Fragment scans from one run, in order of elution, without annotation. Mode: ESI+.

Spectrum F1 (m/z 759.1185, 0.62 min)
# Intermediate (5-25%)
139.094, 146.906, 329.954, 338.815, 415.997, 477.989, 498.789, 517.995, 623.032, 678.781, 715.023
# Dominant (above 25% of base peak)
121.064, 138.092, 622.034

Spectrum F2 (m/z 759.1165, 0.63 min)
# Intermediate (5-25%)
121.064, 142.098, 191.987, 247.918, 440.388, 457.971, 478.896, 540.006, 564.048, 623.037, 680.504, 739.982
# Dominant (above 25% of base peak)
138.091, 622.025

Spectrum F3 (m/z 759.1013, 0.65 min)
# Minor (below 5%)
140.069, 140.092, 451.371
# Intermediate (5-25%)
490.486, 558.029, 623.026, 643.239, 644.014, 677.961, 739.964, 756.982
# Dominant (above 25% of base peak)
121.064, 138.090, 622.029

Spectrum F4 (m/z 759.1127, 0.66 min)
# Minor (below 5%)
142.102, 184.965, 224.979, 238.908, 637.343
# Intermediate (5-25%)
245.949, 291.138, 558.030, 575.002, 623.025, 695.995
# Dominant (above 25% of base peak)
121.065, 138.091, 622.029

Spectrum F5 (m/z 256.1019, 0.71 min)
# Intermediate (5-25%)
84.963, 107.855, 111.035, 117.049, 135.030, 153.060, 193.907, 194.059, 203.930, 219.026, 221.075, 239.145, 252.958
# Dominant (above 25% of base peak)
152.058

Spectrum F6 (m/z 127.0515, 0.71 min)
# Intermediate (5-25%)
99.002, 102.973, 110.023
# Dominant (above 25% of base peak)
84.959, 127.049

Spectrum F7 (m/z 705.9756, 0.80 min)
# Intermediate (5-25%)
83.058, 312.928, 389.916, 431.938, 479.839, 483.435, 497.910, 582.013, 617.948, 632.432, 645.014
# Dominant (above 25% of base peak)
602.023, 644.006, 705.974

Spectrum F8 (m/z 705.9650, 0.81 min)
# Intermediate (5-25%)
82.946, 289.936, 354.942, 369.161, 415.968, 459.102, 471.868, 517.999, 593.281, 602.018, 603.757, 621.855
# Dominant (above 25% of base peak)
644.011, 645.013

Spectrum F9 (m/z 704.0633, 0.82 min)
# Intermediate (5-25%)
265.955, 313.943, 342.010, 392.960, 452.998, 490.287, 519.011, 602.023, 612.545, 618.761, 644.215, 645.029, 685.972
# Dominant (above 25% of base peak)
644.009

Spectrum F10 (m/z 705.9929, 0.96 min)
# Minor (below 5%)
585.842
# Intermediate (5-25%)
86.095, 206.968, 268.927, 453.919, 516.791, 582.013, 602.029, 645.015, 646.015, 685.969, 686.974
# Dominant (above 25% of base peak)
644.014, 705.983

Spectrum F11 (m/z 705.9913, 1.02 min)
# Intermediate (5-25%)
291.937, 434.980, 455.992, 456.898, 477.979, 499.996, 508.727, 547.721, 602.017, 613.328, 637.981, 645.009, 676.854
# Dominant (above 25% of base peak)
644.008

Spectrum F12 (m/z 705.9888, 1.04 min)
# Minor (below 5%)
84.957, 221.093, 272.931, 297.928, 450.960
# Intermediate (5-25%)
109.063, 247.858, 450.034, 518.007, 602.021, 622.031, 645.022, 705.980
# Dominant (above 25% of base peak)
644.008

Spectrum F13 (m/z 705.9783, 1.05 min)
# Minor (below 5%)
140.071, 297.072, 332.932, 512.134, 524.725, 567.478, 601.097, 603.042, 608.746
# Intermediate (5-25%)
602.023, 645.024, 646.024
# Dominant (above 25% of base peak)
644.013, 705.985

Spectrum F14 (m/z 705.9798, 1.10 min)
# Intermediate (5-25%)
415.971, 431.980, 443.949, 477.041, 542.967, 544.686, 602.018, 603.031, 604.933, 645.015, 670.901, 683.319
# Dominant (above 25% of base peak)
644.009, 705.974

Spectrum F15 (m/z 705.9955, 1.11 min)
# Intermediate (5-25%)
209.037, 225.963, 270.976, 460.985, 519.757, 591.399, 592.794, 622.059, 645.014, 658.084, 685.967
# Dominant (above 25% of base peak)
602.018, 644.018, 705.987

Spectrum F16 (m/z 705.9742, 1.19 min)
# Minor (below 5%)
311.953
# Intermediate (5-25%)
212.918, 367.673, 371.973, 395.965, 438.447, 602.031, 622.020, 627.205, 646.006, 685.965
# Dominant (above 25% of base peak)
644.011, 645.012, 705.981

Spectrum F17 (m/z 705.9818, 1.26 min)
# Intermediate (5-25%)
86.096, 274.921, 291.934, 355.957, 395.974, 457.508, 498.003, 602.020, 642.756, 645.014, 646.008, 677.984
# Dominant (above 25% of base peak)
644.009, 705.982

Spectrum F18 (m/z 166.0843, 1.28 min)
# Minor (below 5%)
93.069, 128.937, 131.054, 136.955, 139.974, 160.973, 162.006
# Intermediate (5-25%)
84.961, 120.127, 121.084, 149.060
# Dominant (above 25% of base peak)
120.080, 166.086

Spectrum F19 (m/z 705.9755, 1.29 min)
# Intermediate (5-25%)
83.023, 86.096, 371.974, 438.986, 584.020, 602.014, 603.031, 622.408, 643.942, 645.016, 646.023, 685.964
# Dominant (above 25% of base peak)
644.007, 705.979

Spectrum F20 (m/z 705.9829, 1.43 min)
# Minor (below 5%)
84.957, 130.998, 229.987, 425.172, 637.984, 643.166
# Intermediate (5-25%)
541.977, 568.646, 602.019, 623.041, 644.742, 645.028
# Dominant (above 25% of base peak)
644.009, 705.976

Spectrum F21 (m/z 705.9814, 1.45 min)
# Intermediate (5-25%)
84.084, 214.975, 261.034, 316.918, 540.000, 582.013, 634.580, 642.624, 645.023, 646.661, 665.964
# Dominant (above 25% of base peak)
602.032, 644.013, 705.980

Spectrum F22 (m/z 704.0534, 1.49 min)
# Intermediate (5-25%)
84.914, 248.980, 377.935, 450.761, 474.205, 511.945, 520.001, 558.072, 582.006, 603.435, 645.014, 686.553
# Dominant (above 25% of base peak)
602.024, 644.005

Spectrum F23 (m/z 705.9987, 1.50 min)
# Minor (below 5%)
86.096
# Intermediate (5-25%)
84.078, 84.958, 248.896, 267.939, 294.004, 353.012, 393.981, 602.025, 637.967, 645.010, 682.168, 703.999
# Dominant (above 25% of base peak)
644.011

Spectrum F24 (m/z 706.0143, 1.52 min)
# Intermediate (5-25%)
84.080, 181.946, 258.927, 385.464, 415.994, 455.968, 498.990, 597.964, 602.025, 603.024, 621.974, 645.037, 646.015
# Dominant (above 25% of base peak)
644.013

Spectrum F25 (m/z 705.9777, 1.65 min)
# Minor (below 5%)
86.098, 246.956, 349.837, 416.898, 580.862, 604.029, 606.772, 646.008, 685.908
# Intermediate (5-25%)
602.018, 622.048, 645.006
# Dominant (above 25% of base peak)
644.010, 705.978

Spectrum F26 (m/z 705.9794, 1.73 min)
# Intermediate (5-25%)
84.911, 86.102, 352.861, 375.907, 484.823, 538.022, 582.026, 602.004, 614.179, 639.942, 645.016, 677.980
# Dominant (above 25% of base peak)
644.009, 705.979

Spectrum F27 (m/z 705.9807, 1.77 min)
# Intermediate (5-25%)
89.104, 228.910, 248.822, 285.966, 328.044, 354.378, 431.033, 549.189, 549.864, 643.834
# Dominant (above 25% of base peak)
602.024, 644.011, 645.007, 705.980

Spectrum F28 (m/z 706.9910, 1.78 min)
# Intermediate (5-25%)
84.911, 86.907, 186.962, 247.933, 257.110, 287.951, 539.007, 592.963, 622.036, 645.010, 658.014, 706.982
# Dominant (above 25% of base peak)
602.024, 644.006

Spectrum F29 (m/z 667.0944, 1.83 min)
# Minor (below 5%)
250.973, 374.807
# Intermediate (5-25%)
228.906, 228.932, 237.116, 289.955, 371.009, 526.016, 550.796, 591.842, 621.926, 623.025, 624.048
# Dominant (above 25% of base peak)
622.026

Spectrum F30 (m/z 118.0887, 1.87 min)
# Intermediate (5-25%)
98.019
# Dominant (above 25% of base peak)
118.086

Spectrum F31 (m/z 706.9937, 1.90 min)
# Intermediate (5-25%)
82.944, 249.985, 290.930, 324.226, 435.979, 453.735, 540.000, 582.017, 602.005, 644.993, 645.779, 652.561, 689.723
# Dominant (above 25% of base peak)
644.009

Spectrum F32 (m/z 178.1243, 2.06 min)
# Minor (below 5%)
158.969
# Intermediate (5-25%)
91.053, 119.049, 128.949, 135.077, 136.930
# Dominant (above 25% of base peak)
178.122

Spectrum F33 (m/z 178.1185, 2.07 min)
# Intermediate (5-25%)
134.998
# Dominant (above 25% of base peak)
84.958, 99.978, 119.051, 128.025, 132.998, 148.991, 158.954, 167.023, 172.948

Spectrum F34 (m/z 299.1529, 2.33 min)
# Intermediate (5-25%)
81.036, 110.098, 111.079, 127.005, 136.058, 138.093, 142.045, 170.048, 247.070, 254.090, 282.902
# Dominant (above 25% of base peak)
125.006, 160.054, 299.156

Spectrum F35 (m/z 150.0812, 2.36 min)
# Intermediate (5-25%)
79.016, 124.078, 126.970, 128.009, 128.079, 131.012, 132.009, 136.100
# Dominant (above 25% of base peak)
77.021, 85.040, 94.042, 95.048, 112.028, 144.059

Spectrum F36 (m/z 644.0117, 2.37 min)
# Intermediate (5-25%)
126.102, 204.093, 296.019, 435.962, 449.935, 450.109, 457.978, 480.089, 485.075, 545.104, 576.617, 602.028, 641.006
# Dominant (above 25% of base peak)
644.017

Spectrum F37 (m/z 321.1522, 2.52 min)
# Minor (below 5%)
145.043, 176.004, 192.040, 196.856, 203.039, 215.178, 238.068, 279.892, 281.760, 293.027, 304.135, 319.070
# Dominant (above 25% of base peak)
303.144, 321.151

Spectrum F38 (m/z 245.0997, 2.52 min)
# Intermediate (5-25%)
84.960, 87.043, 120.042, 124.085, 136.007, 156.973, 166.943, 203.033, 204.887, 207.015, 242.921
# Dominant (above 25% of base peak)
245.099

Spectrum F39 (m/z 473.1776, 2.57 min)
# Intermediate (5-25%)
97.991, 145.103, 147.118, 175.020, 192.092, 344.173, 382.911, 387.203, 394.205, 453.195, 455.168, 469.008
# Dominant (above 25% of base peak)
393.215, 473.174

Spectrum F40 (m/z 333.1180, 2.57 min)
# Intermediate (5-25%)
138.093, 164.084, 178.924, 181.053, 185.020, 198.101, 204.861, 231.089, 246.080, 265.076, 290.923, 317.116, 331.054
# Dominant (above 25% of base peak)
333.114

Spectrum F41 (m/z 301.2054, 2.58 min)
# Minor (below 5%)
134.091, 239.149, 285.183
# Intermediate (5-25%)
177.112, 284.178
# Dominant (above 25% of base peak)
89.059, 133.086, 283.175

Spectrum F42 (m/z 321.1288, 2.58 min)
# Intermediate (5-25%)
261.128
# Dominant (above 25% of base peak)
319.136

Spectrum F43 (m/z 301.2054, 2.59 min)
# Minor (below 5%)
195.122
# Intermediate (5-25%)
177.112, 284.178
# Dominant (above 25% of base peak)
89.060, 133.086, 283.175

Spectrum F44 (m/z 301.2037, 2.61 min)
# Minor (below 5%)
221.139, 239.159
# Intermediate (5-25%)
89.058, 133.086, 177.110, 195.120, 284.177
# Dominant (above 25% of base peak)
283.174

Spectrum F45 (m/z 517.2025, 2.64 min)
# Minor (below 5%)
203.062, 379.134
# Intermediate (5-25%)
125.000, 287.125, 318.178, 321.965, 411.132, 411.991, 434.269, 438.236, 493.908, 496.999
# Dominant (above 25% of base peak)
437.237, 517.204

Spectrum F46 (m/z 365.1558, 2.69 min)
# Intermediate (5-25%)
305.159
# Dominant (above 25% of base peak)
363.163, 365.158

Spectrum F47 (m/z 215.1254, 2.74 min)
# Minor (below 5%)
129.050, 131.928, 190.922, 190.995
# Intermediate (5-25%)
109.066, 123.046
# Dominant (above 25% of base peak)
215.126

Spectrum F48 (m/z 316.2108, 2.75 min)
# Intermediate (5-25%)
109.064, 119.086, 133.109, 200.102, 204.930, 228.146, 231.017, 249.103, 257.150, 314.163, 314.205
# Dominant (above 25% of base peak)
102.090, 123.115, 316.211

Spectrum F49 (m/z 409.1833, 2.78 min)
# Minor (below 5%)
152.985, 275.115, 319.129, 407.083
# Dominant (above 25% of base peak)
407.189, 409.183

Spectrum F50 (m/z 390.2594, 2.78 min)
# Minor (below 5%)
134.090, 221.139, 283.175, 373.231
# Intermediate (5-25%)
177.112, 372.231, 388.254
# Dominant (above 25% of base peak)
89.059, 133.085, 371.227

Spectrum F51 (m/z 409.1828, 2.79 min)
# Minor (below 5%)
350.199, 363.166, 407.092
# Intermediate (5-25%)
349.182
# Dominant (above 25% of base peak)
407.189, 409.185

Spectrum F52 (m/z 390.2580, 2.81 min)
# Minor (below 5%)
265.167, 283.182, 327.200
# Intermediate (5-25%)
177.112, 221.140, 373.234, 388.255
# Dominant (above 25% of base peak)
89.059, 133.085, 371.228, 372.232

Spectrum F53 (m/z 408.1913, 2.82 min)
# Minor (below 5%)
303.263, 305.168, 406.145
# Intermediate (5-25%)
350.193
# Dominant (above 25% of base peak)
349.184, 408.194

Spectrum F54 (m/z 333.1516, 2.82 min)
# Intermediate (5-25%)
128.076, 138.979, 172.137, 227.199, 253.173, 274.148, 278.099, 286.112, 295.127, 314.097, 322.010, 328.020, 331.153
# Dominant (above 25% of base peak)
333.153

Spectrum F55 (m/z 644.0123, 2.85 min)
# Intermediate (5-25%)
147.065, 325.011, 368.945, 399.476, 481.258, 549.277, 567.049, 627.295, 640.950, 642.245
# Dominant (above 25% of base peak)
602.020, 640.995, 641.243, 644.012

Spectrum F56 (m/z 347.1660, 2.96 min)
# Intermediate (5-25%)
112.995, 115.057, 132.970, 163.985, 166.045, 196.112, 239.068, 253.060, 258.056, 283.271, 306.005, 338.198, 345.151
# Dominant (above 25% of base peak)
347.166

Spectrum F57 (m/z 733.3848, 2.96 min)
# Intermediate (5-25%)
90.060, 233.053, 239.959, 267.107, 383.083, 421.083, 465.466, 507.131, 511.155, 519.135, 521.030, 589.645, 725.111
# Dominant (above 25% of base peak)
733.382

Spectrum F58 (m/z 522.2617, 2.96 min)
# Intermediate (5-25%)
174.072, 184.046, 199.066, 216.077, 223.070, 315.042, 324.888, 327.200, 382.212, 423.243, 451.064, 474.972, 511.230
# Dominant (above 25% of base peak)
522.260

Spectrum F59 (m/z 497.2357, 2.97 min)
# Minor (below 5%)
159.069, 194.077, 204.979, 210.057, 237.061, 259.012, 344.043, 416.103, 423.093, 451.211, 495.071, 495.116
# Dominant (above 25% of base peak)
495.239, 497.235

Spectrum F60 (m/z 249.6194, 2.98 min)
# Intermediate (5-25%)
126.046, 139.053, 143.013, 181.039, 205.093, 247.762, 248.106
# Dominant (above 25% of base peak)
161.063, 163.029, 183.078, 189.042, 207.054, 227.104, 233.070

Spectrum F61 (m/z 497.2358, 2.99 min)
# Minor (below 5%)
495.191
# Intermediate (5-25%)
437.238
# Dominant (above 25% of base peak)
495.242, 497.236

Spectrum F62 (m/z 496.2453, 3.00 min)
# Minor (below 5%)
393.214, 439.242, 476.264
# Intermediate (5-25%)
438.238
# Dominant (above 25% of base peak)
437.235, 496.244

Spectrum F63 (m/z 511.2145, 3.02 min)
# Minor (below 5%)
89.058, 147.032, 165.073, 228.071, 277.099
# Intermediate (5-25%)
161.061, 323.078, 445.100, 451.210, 452.199, 452.231, 453.231
# Dominant (above 25% of base peak)
509.220, 511.212

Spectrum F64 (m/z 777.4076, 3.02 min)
# Intermediate (5-25%)
89.059, 109.096, 327.201, 439.242, 467.091, 606.576, 666.041, 679.097, 697.589, 699.029, 712.009, 712.144, 748.947
# Dominant (above 25% of base peak)
777.411

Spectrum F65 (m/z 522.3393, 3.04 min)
# Minor (below 5%)
265.165, 309.191, 415.254, 459.282
# Intermediate (5-25%)
177.112, 221.139, 504.309, 505.312, 522.342
# Dominant (above 25% of base peak)
89.059, 133.086, 503.306, 520.333

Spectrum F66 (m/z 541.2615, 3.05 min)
# Minor (below 5%)
97.063, 113.064, 114.067, 133.082, 146.077, 172.105, 338.722, 357.232, 447.114, 468.982, 478.076, 523.192
# Dominant (above 25% of base peak)
539.268, 541.262

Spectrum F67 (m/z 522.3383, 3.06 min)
# Minor (below 5%)
265.165, 459.281
# Intermediate (5-25%)
177.112, 221.138, 504.309, 505.312, 522.338
# Dominant (above 25% of base peak)
89.059, 133.086, 503.307, 520.333

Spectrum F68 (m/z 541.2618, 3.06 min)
# Minor (below 5%)
158.103, 228.745, 292.122, 337.047, 408.175, 454.529, 539.179
# Dominant (above 25% of base peak)
539.267, 541.263

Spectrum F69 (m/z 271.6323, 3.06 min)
# Intermediate (5-25%)
134.920, 218.100, 251.113
# Dominant (above 25% of base peak)
145.018, 161.064, 163.028, 183.078, 189.044, 205.092, 207.056, 227.105, 233.072, 249.118, 251.080

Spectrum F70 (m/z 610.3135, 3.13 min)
# Dominant (above 25% of base peak)
131.083, 251.096, 285.009, 328.206, 445.924, 448.101, 460.181, 465.152, 547.330, 548.354, 573.866, 591.085, 608.392, 610.315

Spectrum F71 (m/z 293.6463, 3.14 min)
# Intermediate (5-25%)
161.063, 163.030, 218.103, 232.129, 251.083
# Dominant (above 25% of base peak)
145.017, 183.080, 189.044, 196.086, 207.054, 233.068, 249.118, 271.130, 277.095

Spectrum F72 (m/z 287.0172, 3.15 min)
# Minor (below 5%)
136.073, 144.079, 220.046, 285.160
# Intermediate (5-25%)
92.046, 107.051, 108.044, 157.013, 167.076, 240.157, 285.027, 285.122, 287.020
# Dominant (above 25% of base peak)
156.011

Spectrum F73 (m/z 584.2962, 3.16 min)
# Minor (below 5%)
134.853, 399.832, 527.330, 546.239, 582.296, 582.621
# Intermediate (5-25%)
526.292
# Dominant (above 25% of base peak)
525.284, 584.299

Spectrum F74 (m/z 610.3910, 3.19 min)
# Minor (below 5%)
221.138
# Intermediate (5-25%)
89.059, 133.086, 177.112, 592.363, 610.391
# Dominant (above 25% of base peak)
591.359, 608.385

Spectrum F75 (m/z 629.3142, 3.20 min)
# Minor (below 5%)
129.075, 165.064, 177.107, 213.070, 260.145, 271.173, 331.156, 357.110, 379.142, 397.108, 569.329, 584.289
# Dominant (above 25% of base peak)
627.320, 629.314

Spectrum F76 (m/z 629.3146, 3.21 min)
# Intermediate (5-25%)
569.314
# Dominant (above 25% of base peak)
627.320, 629.315

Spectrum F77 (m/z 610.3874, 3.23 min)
# Minor (below 5%)
610.387
# Intermediate (5-25%)
89.059, 177.112, 592.360
# Dominant (above 25% of base peak)
133.086, 591.359, 608.386

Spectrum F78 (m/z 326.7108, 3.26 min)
# Intermediate (5-25%)
90.063, 136.075, 144.076, 155.099, 165.073, 166.091, 177.113, 183.085, 188.105, 199.124
# Dominant (above 25% of base peak)
89.060, 133.085, 164.071, 182.082

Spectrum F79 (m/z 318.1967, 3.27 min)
# Intermediate (5-25%)
80.055, 90.062, 117.094, 124.080, 134.092, 146.095, 199.125, 213.089, 221.146
# Dominant (above 25% of base peak)
89.059, 102.067, 133.085, 155.099, 177.112

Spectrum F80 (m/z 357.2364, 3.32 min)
# Intermediate (5-25%)
144.076, 188.107, 207.053, 221.141, 233.069, 337.169, 340.713
# Dominant (above 25% of base peak)
89.059, 133.085, 166.089, 177.111, 210.114, 340.214, 351.203

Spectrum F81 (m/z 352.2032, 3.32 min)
# Intermediate (5-25%)
122.066, 134.087, 175.101, 177.112, 178.115, 193.103, 210.116, 221.135, 329.189
# Dominant (above 25% of base peak)
89.059, 133.085, 144.078, 166.089, 188.102

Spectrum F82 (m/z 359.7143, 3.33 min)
# Intermediate (5-25%)
90.062, 221.137, 232.130, 254.143, 337.170
# Dominant (above 25% of base peak)
89.059, 133.085, 144.077, 166.090, 177.110, 188.105, 210.119, 351.202, 351.705

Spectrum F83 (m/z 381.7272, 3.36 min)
# Intermediate (5-25%)
177.114, 199.129, 221.138, 232.129, 254.142, 362.217, 362.721
# Dominant (above 25% of base peak)
89.060, 133.086, 144.078, 166.089, 188.103, 210.114, 373.216

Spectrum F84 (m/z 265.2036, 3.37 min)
# Minor (below 5%)
144.117, 145.102, 146.109, 162.067, 165.116, 198.159
# Intermediate (5-25%)
207.129, 235.133, 235.178, 236.175, 240.921, 244.174, 256.197
# Dominant (above 25% of base peak)
265.205

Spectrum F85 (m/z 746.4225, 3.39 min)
# Minor (below 5%)
281.093, 384.255, 407.195, 410.041, 412.401, 522.051, 595.667, 607.516, 705.956, 742.473, 743.378, 743.482, 744.343
# Dominant (above 25% of base peak)
746.425

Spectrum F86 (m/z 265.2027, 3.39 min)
# Minor (below 5%)
84.947, 138.988, 200.100, 215.178, 235.148
# Intermediate (5-25%)
88.074, 132.959, 137.117, 142.127, 206.178, 237.914, 244.180
# Dominant (above 25% of base peak)
235.173, 265.204

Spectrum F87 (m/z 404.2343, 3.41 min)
# Intermediate (5-25%)
90.065, 189.045, 221.138, 276.155, 373.207
# Dominant (above 25% of base peak)
89.059, 133.085, 144.074, 166.089, 177.112, 188.100, 232.130, 254.144, 395.226

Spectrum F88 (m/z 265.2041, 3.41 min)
# Minor (below 5%)
88.067, 126.089, 143.080, 201.148, 213.166
# Intermediate (5-25%)
140.105, 188.101, 198.153, 207.162, 235.175, 241.092, 258.205
# Dominant (above 25% of base peak)
244.184, 265.203

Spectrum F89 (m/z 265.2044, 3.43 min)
# Intermediate (5-25%)
88.076, 113.119, 171.112, 197.147, 198.155, 205.167, 207.157, 224.080, 241.091, 245.182, 252.200
# Dominant (above 25% of base peak)
235.175, 244.178, 265.202

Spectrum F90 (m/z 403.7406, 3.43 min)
# Intermediate (5-25%)
144.078, 210.117, 221.144, 254.144, 384.235, 384.738
# Dominant (above 25% of base peak)
89.060, 133.086, 166.091, 177.111, 188.103, 232.130, 395.229, 395.730

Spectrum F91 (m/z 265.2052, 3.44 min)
# Minor (below 5%)
100.074, 201.162, 208.162, 234.732
# Intermediate (5-25%)
112.110, 156.998, 207.164, 215.178, 222.088, 256.195
# Dominant (above 25% of base peak)
198.154, 235.177, 244.181, 265.203

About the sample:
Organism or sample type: Homo sapiens
Acquired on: maXis impact HD
Extract: 90% ethanol-water
Method: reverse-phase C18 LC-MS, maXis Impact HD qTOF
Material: stool (fecal swab)
Study: American Gut Phase 1 - Metabolomics
